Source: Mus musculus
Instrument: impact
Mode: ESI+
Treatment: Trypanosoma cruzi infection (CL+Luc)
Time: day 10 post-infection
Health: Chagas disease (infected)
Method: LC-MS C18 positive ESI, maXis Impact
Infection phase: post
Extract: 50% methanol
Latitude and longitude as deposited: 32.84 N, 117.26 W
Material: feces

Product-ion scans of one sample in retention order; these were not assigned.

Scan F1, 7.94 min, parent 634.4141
strong (>30%): 634.4111
weak (<5%): 99.0826 103.0438 108.0909 117.0946 131.0754 157.1111 175.1365 331.2181 353.2318 375.2029 389.2520 433.2409 447.2943 491.2911 549.3246 598.3950 598.9053 605.4009 605.9101 631.4177 632.4202

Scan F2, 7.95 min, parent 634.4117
strong (>30%): 634.4102
medium (5-30%): 117.0959
weak (<5%): 87.0478 103.0440 108.0921 131.0751 157.1269 175.1358 233.1832 313.2018 331.2083 375.2051 433.2379 447.2998 491.2865 549.3262 598.3990 599.4046 605.4058 605.9119 607.3588 631.4526

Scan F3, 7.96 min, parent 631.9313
strong (>30%): 117.0965 133.0891 175.1366 375.1981 433.2459 598.3964 605.4078
medium (5-30%): 103.0396 108.0913 131.0731 157.1068 233.1794 313.1985 331.2102 337.2334 389.2546 447.2897 491.2848 605.9224 607.3648 629.4333 630.3745

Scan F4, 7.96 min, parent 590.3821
strong (>30%): 554.3748 590.3845
medium (5-30%): 131.0744 554.8760 555.3781
weak (<5%): 117.0959 233.1819 389.2523 447.2948 505.3385 532.6820 533.0283 555.8783 587.3881

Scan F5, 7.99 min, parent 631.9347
strong (>30%): 87.0508 99.0864 117.0961 175.1376 179.1024 233.1800 255.1587 313.2046 317.1558 375.1990 389.2554 549.3304 598.3969 605.4053 605.9085 607.3768 628.4277
medium (5-30%): 131.0744 337.2309 353.2351 628.9207 629.4302

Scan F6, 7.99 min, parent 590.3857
strong (>30%): 590.3868
medium (5-30%): 554.3787 554.8763 555.3774
weak (<5%): 109.1041 117.0959 131.0764 175.1363 331.2169 389.2438 532.6801 533.0197 587.3914

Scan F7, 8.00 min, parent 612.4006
strong (>30%): 612.3992
medium (5-30%): 583.3900
weak (<5%): 87.0502 117.0941 131.0739 175.1377 279.2341 322.1081 447.2659 552.3637 552.7071 576.3863 583.8964

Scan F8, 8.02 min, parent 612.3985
strong (>30%): 612.3995
medium (5-30%): 583.3958
weak (<5%): 87.0500 117.0576 117.0943 131.0747 157.1079 175.1378 255.1546 279.2306 313.2082 389.2497 447.2563 447.2883 505.3025 563.3438 576.4005 576.8922 583.8959 609.3583 609.7250 610.3617

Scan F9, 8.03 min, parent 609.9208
strong (>30%): 117.0604 117.0957 131.0749 157.1263 175.1352 233.1790 261.2270 331.1816 389.2207 447.2594 505.3192 547.6953 548.3652 552.0309 563.3422 563.3882 583.3941 583.9029 606.4104 606.7286 607.0513 607.3845

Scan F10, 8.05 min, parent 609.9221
strong (>30%): 87.0490 117.0600 117.0967 131.0765 157.1248 175.1026 175.1371 322.1129 325.2133 326.2140 389.2198 505.2916 548.0245 563.3511 583.3923 583.8909 606.4077 607.4300 608.3605
medium (5-30%): 99.0847 447.2883 584.4114

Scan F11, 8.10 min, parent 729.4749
strong (>30%): 729.4722
medium (5-30%): 117.0946
weak (<5%): 87.0494 99.0869 103.0420 108.0903 115.0783 131.0759 133.0898 157.1070 175.1377 186.1278 233.1816 313.2044 331.2079 333.1555 389.2569 391.1972 447.2933 449.2397 623.3581 681.4070

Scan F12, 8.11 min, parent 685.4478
strong (>30%): 685.4456
medium (5-30%): 117.0952
weak (<5%): 103.0438 115.0797 131.0762 147.0678 157.1065 157.1269 172.0916 175.1372 233.1743 313.2007 389.2523 419.2229 477.2710 535.3156 593.3545 649.4326 649.9302 651.3896 656.4470 656.9424
